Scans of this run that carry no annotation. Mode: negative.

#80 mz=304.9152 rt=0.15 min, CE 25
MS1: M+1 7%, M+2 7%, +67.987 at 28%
#m/z,intensidade
146.961,16
174.956,100

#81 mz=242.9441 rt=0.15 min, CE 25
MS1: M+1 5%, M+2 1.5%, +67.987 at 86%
#m/z,intensidade
146.961,25
174.956,100

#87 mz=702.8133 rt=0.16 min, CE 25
#m/z,intensidade
76.993,32
92.860,25
102.956,39
112.985,99
169.999,38
174.956,39
278.915,48
294.886,70
304.917,100
336.148,28

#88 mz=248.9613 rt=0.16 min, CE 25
#m/z,intensidade
112.985,100
180.912,23
180.924,10

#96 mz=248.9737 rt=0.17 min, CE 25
#m/z,intensidade
112.985,100
180.912,24
180.924,10
248.974,94

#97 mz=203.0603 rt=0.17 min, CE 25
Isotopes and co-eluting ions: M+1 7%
#m/z,intensidade
114.938,8
118.966,9
156.999,5
158.998,5
161.013,100
203.060,21

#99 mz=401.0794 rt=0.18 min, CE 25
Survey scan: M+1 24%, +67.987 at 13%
#m/z,intensidade
112.985,56
174.957,9
180.973,13
213.802,27
248.906,13
264.874,14
264.939,18
313.100,49
331.110,100
357.090,79

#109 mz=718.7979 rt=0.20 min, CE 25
#m/z,intensidade
102.956,28
112.985,61
174.956,78
242.944,100
310.932,26
337.101,30
349.014,23
378.866,47
446.845,38
514.829,29

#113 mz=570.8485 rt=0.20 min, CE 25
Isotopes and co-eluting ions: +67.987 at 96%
#m/z,intensidade
159.820,4
174.956,37
178.229,5
214.153,14
288.937,6
304.915,100
389.044,5
434.875,34
434.965,6
456.950,6

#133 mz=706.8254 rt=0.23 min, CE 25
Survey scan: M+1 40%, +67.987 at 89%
#m/z,intensidade
102.956,10
112.985,37
129.976,10
174.956,25
243.895,10
304.915,100
327.904,10
409.269,10
434.875,83
586.319,10

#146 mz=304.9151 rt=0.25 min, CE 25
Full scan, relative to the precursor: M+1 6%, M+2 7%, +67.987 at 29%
#m/z,intensidade
146.961,17
174.956,100

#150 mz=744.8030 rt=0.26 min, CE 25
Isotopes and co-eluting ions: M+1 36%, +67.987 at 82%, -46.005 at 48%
#m/z,intensidade
102.956,40
112.985,100
278.914,33
305.042,32
472.849,68
539.622,38
540.841,39
587.327,35

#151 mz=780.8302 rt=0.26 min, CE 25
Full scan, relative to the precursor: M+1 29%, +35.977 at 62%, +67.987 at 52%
#m/z,intensidade
107.064,12
112.985,28
214.271,24
304.914,100
372.902,18
440.892,17
508.819,24

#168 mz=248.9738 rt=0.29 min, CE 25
#m/z,intensidade
112.985,98
180.912,23
180.923,9
248.974,100

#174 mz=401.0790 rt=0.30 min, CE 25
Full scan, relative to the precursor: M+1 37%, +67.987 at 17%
#m/z,intensidade
112.985,43
174.955,9
180.973,11
248.907,12
264.874,18
264.936,13
301.952,7
313.098,43
331.110,100
357.089,64

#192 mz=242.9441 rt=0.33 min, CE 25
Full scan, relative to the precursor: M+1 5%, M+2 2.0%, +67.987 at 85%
#m/z,intensidade
146.961,27
174.956,100

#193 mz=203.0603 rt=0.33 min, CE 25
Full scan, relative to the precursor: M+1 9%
#m/z,intensidade
114.938,7
118.965,10
156.999,4
158.998,5
161.013,100
203.060,21

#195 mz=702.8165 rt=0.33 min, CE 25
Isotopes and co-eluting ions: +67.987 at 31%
#m/z,intensidade
86.027,28
102.956,40
112.985,100
120.972,27
174.956,46
200.905,34
251.773,31
278.916,68
294.886,71
304.914,88

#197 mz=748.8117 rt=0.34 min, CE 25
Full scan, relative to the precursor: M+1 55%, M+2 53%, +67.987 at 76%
#m/z,intensidade
75.068,20
112.985,55
131.967,19
174.955,30
214.936,37
214.959,40
303.703,21
332.899,21
408.872,100
476.865,45

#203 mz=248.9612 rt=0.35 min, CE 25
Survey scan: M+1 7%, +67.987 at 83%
#m/z,intensidade
112.985,100
180.912,23
180.924,11

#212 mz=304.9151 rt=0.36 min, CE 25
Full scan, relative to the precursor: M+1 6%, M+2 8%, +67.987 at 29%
#m/z,intensidade
146.961,17
174.956,100

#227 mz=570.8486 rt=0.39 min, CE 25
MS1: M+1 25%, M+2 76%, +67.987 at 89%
#m/z,intensidade
124.109,5
174.956,32
206.867,4
215.097,10
268.011,5
304.915,100
332.833,5
395.201,5
434.875,30
448.752,5

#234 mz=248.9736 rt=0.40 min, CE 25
#m/z,intensidade
112.985,82
180.912,19
180.924,8
248.974,100

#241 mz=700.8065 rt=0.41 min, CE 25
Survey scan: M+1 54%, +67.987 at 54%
#m/z,intensidade
86.015,27
102.124,29
112.985,97
304.915,100
434.874,61
474.195,31

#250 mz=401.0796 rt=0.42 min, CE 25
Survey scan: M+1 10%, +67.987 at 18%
#m/z,intensidade
112.985,59
174.956,9
216.184,9
248.903,12
264.876,14
264.936,13
280.054,8
313.100,46
331.111,100
357.089,78

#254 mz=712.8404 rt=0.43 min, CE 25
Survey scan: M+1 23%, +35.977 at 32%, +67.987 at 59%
#m/z,intensidade
112.985,19
174.956,18
249.856,6
304.915,100
324.820,6
372.904,19
440.892,9
508.819,10
622.603,6

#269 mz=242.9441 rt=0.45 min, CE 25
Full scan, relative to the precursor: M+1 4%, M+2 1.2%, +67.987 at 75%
#m/z,intensidade
146.961,27
174.956,100

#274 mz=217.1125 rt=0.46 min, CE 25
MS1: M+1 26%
#m/z,intensidade
96.959,17
127.870,23
146.961,32
148.948,20
148.957,28
159.860,16
170.883,11
175.065,100
213.847,17
217.112,16

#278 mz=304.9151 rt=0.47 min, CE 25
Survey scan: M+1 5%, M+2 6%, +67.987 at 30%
#m/z,intensidade
146.961,17
174.956,100

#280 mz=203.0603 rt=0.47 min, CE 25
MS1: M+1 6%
#m/z,intensidade
114.938,8
118.966,10
156.999,6
158.998,4
161.013,100
203.060,25

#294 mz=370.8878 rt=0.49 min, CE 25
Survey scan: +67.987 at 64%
#m/z,intensidade
166.924,100
174.956,75
195.806,12
214.753,24
214.773,26
234.913,40
296.081,12

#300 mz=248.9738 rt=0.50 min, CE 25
#m/z,intensidade
112.985,100
180.912,21
180.924,11
248.974,99

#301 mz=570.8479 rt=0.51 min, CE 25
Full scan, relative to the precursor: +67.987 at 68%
#m/z,intensidade
112.984,5
127.131,5
174.956,28
213.777,14
301.948,4
304.915,100
434.875,30

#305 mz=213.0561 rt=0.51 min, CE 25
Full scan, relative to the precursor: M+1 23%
#m/z,intensidade
82.953,3
145.086,3
168.940,5
185.991,3
186.994,3
213.056,100

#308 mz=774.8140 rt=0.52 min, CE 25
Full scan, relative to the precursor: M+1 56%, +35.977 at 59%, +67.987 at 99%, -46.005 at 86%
#m/z,intensidade
102.957,22
112.985,46
174.956,20
216.022,34
221.800,21
304.916,83
412.858,23
434.875,100
648.492,24

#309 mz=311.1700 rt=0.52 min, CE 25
#m/z,intensidade
146.961,9
174.956,100
282.881,4
311.170,5

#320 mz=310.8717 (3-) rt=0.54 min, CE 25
#m/z,intensidade
146.961,4
174.956,100
242.944,10

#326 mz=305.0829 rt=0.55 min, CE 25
#m/z,intensidade
146.961,18
174.956,100
305.083,11

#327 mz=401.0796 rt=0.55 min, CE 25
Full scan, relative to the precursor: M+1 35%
#m/z,intensidade
112.985,64
174.956,9
248.909,19
264.875,13
264.940,19
301.909,7
313.100,54
331.110,100
333.002,10
357.090,73

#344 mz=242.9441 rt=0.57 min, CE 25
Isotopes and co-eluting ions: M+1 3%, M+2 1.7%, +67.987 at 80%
#m/z,intensidade
146.961,26
174.956,100

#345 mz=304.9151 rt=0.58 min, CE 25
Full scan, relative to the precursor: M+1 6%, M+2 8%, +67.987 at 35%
#m/z,intensidade
146.961,17
174.956,100

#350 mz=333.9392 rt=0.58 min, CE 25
#m/z,intensidade
129.975,100
174.956,36
265.895,23
277.905,15

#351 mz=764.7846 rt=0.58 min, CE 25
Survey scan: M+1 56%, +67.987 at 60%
#m/z,intensidade
112.985,100
129.976,62
153.173,43
182.140,47
275.305,43
278.915,59
345.658,52
419.733,46
518.978,46

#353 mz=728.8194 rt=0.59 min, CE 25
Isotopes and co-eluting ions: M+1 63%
#m/z,intensidade
112.985,76
174.957,84
217.874,36
242.943,52
304.915,100
311.779,30
456.880,51

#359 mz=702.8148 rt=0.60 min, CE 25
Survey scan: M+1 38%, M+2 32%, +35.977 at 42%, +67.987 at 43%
#m/z,intensidade
112.985,78
162.828,33
193.929,35
213.917,100
213.939,47
278.914,53
294.887,100
299.227,37
304.915,95

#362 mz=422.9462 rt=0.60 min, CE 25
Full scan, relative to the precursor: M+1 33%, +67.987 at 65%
#m/z,intensidade
174.957,16
218.949,14
218.983,100
225.195,12
285.076,13
301.903,13
308.892,17
344.074,13
347.329,14
361.196,14

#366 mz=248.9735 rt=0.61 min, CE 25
#m/z,intensidade
112.985,100
180.912,22
180.923,9
180.973,4
248.974,92

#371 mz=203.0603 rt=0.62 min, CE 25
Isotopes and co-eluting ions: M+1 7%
#m/z,intensidade
114.938,6
118.966,9
156.999,5
158.997,4
161.013,100
203.060,24

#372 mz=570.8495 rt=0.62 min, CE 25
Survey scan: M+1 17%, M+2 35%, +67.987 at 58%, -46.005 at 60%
#m/z,intensidade
112.985,6
174.956,33
215.781,9
216.944,5
288.937,8
304.915,100
434.874,38
434.966,9

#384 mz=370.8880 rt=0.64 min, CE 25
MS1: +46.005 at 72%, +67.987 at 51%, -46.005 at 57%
#m/z,intensidade
166.924,100
173.800,13
174.956,44
234.914,24
262.050,11
301.904,27

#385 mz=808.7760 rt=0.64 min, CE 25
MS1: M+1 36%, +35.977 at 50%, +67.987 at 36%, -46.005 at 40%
#m/z,intensidade
112.985,100
286.246,44
301.905,50
468.839,73
697.393,57

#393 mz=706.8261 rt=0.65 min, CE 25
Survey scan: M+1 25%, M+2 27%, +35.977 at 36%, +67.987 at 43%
#m/z,intensidade
102.956,11
112.985,37
174.955,23
304.915,100
434.873,98

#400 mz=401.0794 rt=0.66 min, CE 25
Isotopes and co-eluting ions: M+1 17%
#m/z,intensidade
112.985,47
174.955,10
180.974,8
214.274,21
248.906,17
264.874,17
264.936,19
313.097,43
331.110,100
357.089,65

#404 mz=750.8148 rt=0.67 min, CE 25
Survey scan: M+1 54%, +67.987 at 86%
#m/z,intensidade
102.956,61
112.985,100
174.958,37
214.851,82
410.880,68
478.867,74
693.021,44

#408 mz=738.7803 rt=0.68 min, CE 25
#m/z,intensidade
112.985,100
137.999,47
174.955,66
238.042,44

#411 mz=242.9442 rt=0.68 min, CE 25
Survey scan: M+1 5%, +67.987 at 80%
#m/z,intensidade
146.961,26
174.956,100

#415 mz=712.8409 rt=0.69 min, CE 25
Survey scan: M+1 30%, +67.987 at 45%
#m/z,intensidade
93.018,8
112.985,20
156.956,7
174.956,22
304.915,100
325.828,8
372.903,20
440.828,9
440.892,10
626.993,8

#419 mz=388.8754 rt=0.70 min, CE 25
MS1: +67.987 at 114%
#m/z,intensidade
145.159,8
174.956,100
217.867,9
252.909,13
267.850,8
304.914,9
339.829,8

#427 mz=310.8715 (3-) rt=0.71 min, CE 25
#m/z,intensidade
174.956,100
242.944,10

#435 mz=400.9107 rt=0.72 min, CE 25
#m/z,intensidade
103.887,10
112.985,77
174.956,12
235.747,10
248.908,21
264.876,13
264.938,13
313.099,43
331.110,100
357.090,73

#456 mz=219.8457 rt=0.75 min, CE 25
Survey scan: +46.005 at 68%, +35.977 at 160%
#m/z,intensidade
129.867,2
160.842,15
161.857,2
201.835,1
219.846,100

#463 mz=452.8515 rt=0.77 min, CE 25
#m/z,intensidade
91.104,100
107.983,98
134.864,88
170.087,90
444.802,97

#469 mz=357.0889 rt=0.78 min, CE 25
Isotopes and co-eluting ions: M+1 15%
#m/z,intensidade
87.971,9
107.939,8
140.976,9
169.818,9
216.831,10
263.013,9
313.100,43
331.110,100
357.090,48

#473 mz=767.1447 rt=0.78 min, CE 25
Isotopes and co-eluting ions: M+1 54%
#m/z,intensidade
91.986,79
107.964,81
224.904,100
290.036,87
638.307,99

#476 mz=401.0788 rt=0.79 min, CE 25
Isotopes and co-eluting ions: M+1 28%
#m/z,intensidade
92.927,4
313.098,37
331.110,100
331.155,5
357.089,71

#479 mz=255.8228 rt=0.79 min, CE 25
#m/z,intensidade
89.024,5
100.040,6
101.024,13
119.034,36
219.846,100
220.084,6
255.823,8

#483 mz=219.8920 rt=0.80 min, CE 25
#m/z,intensidade
91.021,33
128.071,7
160.842,100
162.839,4
172.061,7
219.892,26

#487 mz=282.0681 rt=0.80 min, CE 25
#m/z,intensidade
92.927,93
94.924,11
109.118,6
112.985,21
150.042,100
150.886,32
208.845,7
215.859,8
217.040,7
222.077,13

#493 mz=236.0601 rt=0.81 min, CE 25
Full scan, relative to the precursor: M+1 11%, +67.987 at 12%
#m/z,intensidade
88.039,37
94.924,43
107.016,79
112.985,20
119.946,22
128.071,9
147.045,7
154.881,7
192.053,100
236.060,28

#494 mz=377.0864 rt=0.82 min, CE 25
#m/z,intensidade
92.927,100
104.953,44
112.986,17
150.886,10
217.861,10
261.043,17
316.929,70
341.111,9
358.977,12
377.087,14

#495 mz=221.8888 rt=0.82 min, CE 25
#m/z,intensidade
94.924,6
107.049,12
112.985,19
162.839,28
163.040,6
164.038,5
164.071,18
178.087,17
180.066,100
221.889,8

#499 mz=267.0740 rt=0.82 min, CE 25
#m/z,intensidade
92.927,100
135.031,8
150.886,37
208.845,10
267.074,13

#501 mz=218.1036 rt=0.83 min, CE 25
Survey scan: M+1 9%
#m/z,intensidade
88.040,100
92.927,59
102.956,4
128.035,4
146.082,39
218.104,62

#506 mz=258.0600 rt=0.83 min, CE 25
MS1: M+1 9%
#m/z,intensidade
89.024,14
101.024,18
104.954,18
112.984,14
119.034,54
147.996,15
190.018,26
190.054,39
190.072,13
258.057,100

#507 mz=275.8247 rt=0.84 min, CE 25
#m/z,intensidade
88.040,35
112.985,21
131.015,12
156.117,13
202.048,54
208.000,27
208.064,25
218.024,12
218.103,100
233.926,31

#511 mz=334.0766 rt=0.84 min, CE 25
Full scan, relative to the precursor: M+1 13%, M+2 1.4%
#m/z,intensidade
112.985,100
198.075,5

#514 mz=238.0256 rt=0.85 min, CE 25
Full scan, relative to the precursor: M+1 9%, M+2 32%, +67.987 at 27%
#m/z,intensidade
102.956,10
180.066,100
202.049,6
238.026,47

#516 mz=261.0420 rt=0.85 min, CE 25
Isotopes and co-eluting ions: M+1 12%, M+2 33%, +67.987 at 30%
#m/z,intensidade
203.083,100
225.065,10
261.042,56

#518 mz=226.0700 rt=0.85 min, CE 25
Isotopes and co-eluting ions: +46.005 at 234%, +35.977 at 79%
#m/z,intensidade
131.069,4
158.082,8
163.040,6
180.066,100
226.068,28

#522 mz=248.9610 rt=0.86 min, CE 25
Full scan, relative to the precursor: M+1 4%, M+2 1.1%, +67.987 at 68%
#m/z,intensidade
112.985,100
181.051,6
181.070,7
203.083,4

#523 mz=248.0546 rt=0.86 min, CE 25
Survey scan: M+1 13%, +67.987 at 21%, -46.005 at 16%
#m/z,intensidade
112.985,6
180.066,100
202.049,24
248.055,8

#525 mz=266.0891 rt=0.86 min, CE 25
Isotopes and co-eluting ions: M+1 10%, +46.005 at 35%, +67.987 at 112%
#m/z,intensidade
89.024,22
100.040,22
101.024,59
112.985,16
115.020,15
119.034,100
130.061,17
130.087,16
198.075,17
266.085,29

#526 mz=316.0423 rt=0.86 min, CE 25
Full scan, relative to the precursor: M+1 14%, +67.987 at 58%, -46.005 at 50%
#m/z,intensidade
112.985,30
164.071,7
180.066,100
202.049,76
220.059,4
248.055,93
270.037,23

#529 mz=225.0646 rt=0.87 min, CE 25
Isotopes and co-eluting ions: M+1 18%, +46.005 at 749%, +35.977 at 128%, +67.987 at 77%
#m/z,intensidade
89.024,35
101.023,3
112.985,8
113.024,4
130.066,16
131.012,7
157.012,13
161.047,3
179.056,10
225.065,100

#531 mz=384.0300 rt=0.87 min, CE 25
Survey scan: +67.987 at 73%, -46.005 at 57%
#m/z,intensidade
112.985,43
164.071,33
180.066,69
181.052,6
202.048,59
232.060,27
248.055,71
270.037,100
270.069,5
338.024,5

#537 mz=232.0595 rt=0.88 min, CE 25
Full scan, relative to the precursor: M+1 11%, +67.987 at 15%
#m/z,intensidade
147.045,8
148.043,4
164.039,10
164.071,100

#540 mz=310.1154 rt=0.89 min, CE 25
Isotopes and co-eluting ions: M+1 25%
#m/z,intensidade
89.024,100
101.024,4
119.034,9

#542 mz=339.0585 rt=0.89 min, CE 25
#m/z,intensidade
102.956,40
112.985,29
118.050,100
203.051,8
203.083,71
203.103,5
225.065,48
271.041,6
271.071,52
293.052,12

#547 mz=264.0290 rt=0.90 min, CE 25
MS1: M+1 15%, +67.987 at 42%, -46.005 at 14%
#m/z,intensidade
180.066,100
218.023,18

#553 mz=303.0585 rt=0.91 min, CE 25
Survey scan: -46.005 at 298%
#m/z,intensidade
76.035,7
87.992,6
152.845,7
164.071,8
196.994,90
215.004,14
239.042,10
243.085,17
257.053,100
281.866,7

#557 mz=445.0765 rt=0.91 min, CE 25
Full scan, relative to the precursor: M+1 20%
#m/z,intensidade
89.023,12
93.034,46
112.985,11
157.011,43
245.062,12
259.078,14
271.076,26
287.072,64
288.080,65
445.076,100

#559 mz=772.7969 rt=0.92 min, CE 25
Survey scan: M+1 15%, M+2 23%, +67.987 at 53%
#m/z,intensidade
112.985,100
180.973,26
248.961,82
278.919,5
316.951,27
384.939,10
426.723,6
445.113,6
537.186,7

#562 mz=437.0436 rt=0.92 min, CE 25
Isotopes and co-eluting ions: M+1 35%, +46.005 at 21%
#m/z,intensidade
101.904,6
293.010,7
316.928,100
358.976,66
376.988,45
394.992,11
437.046,14

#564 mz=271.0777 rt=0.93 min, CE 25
#m/z,intensidade
89.024,7
102.956,8
118.050,15
203.083,100
225.065,32
271.077,92

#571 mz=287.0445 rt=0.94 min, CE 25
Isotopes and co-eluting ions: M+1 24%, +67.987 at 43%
#m/z,intensidade
118.050,8
118.930,6
169.098,19
173.864,5
203.031,5
203.051,6
203.083,100
218.983,8
241.038,31
255.116,8

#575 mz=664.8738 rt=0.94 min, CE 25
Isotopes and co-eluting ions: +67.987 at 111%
#m/z,intensidade
112.985,69
157.011,100
239.181,39
278.938,36
292.989,55
321.397,41
638.077,36

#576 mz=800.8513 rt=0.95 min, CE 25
#m/z,intensidade
89.932,33
102.956,59
112.985,100
137.939,33
216.224,57
262.013,35

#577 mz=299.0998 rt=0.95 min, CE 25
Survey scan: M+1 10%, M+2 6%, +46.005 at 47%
#m/z,intensidade
154.947,4
196.994,32
239.042,100
257.053,16
299.100,19

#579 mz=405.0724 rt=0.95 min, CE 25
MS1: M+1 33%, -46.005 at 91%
#m/z,intensidade
248.057,19
317.021,45
359.066,100
393.998,18

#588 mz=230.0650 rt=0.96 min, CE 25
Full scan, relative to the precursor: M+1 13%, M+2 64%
#m/z,intensidade
89.024,33
118.050,100
165.979,5
186.039,6
230.065,23

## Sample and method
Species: Homo sapiens
Instrument: ABI Sciex 6600 TripleTOF
Genotype: circLARP2 knockout
Strain: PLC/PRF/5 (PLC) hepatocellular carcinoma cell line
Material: Cultured cells
Sample: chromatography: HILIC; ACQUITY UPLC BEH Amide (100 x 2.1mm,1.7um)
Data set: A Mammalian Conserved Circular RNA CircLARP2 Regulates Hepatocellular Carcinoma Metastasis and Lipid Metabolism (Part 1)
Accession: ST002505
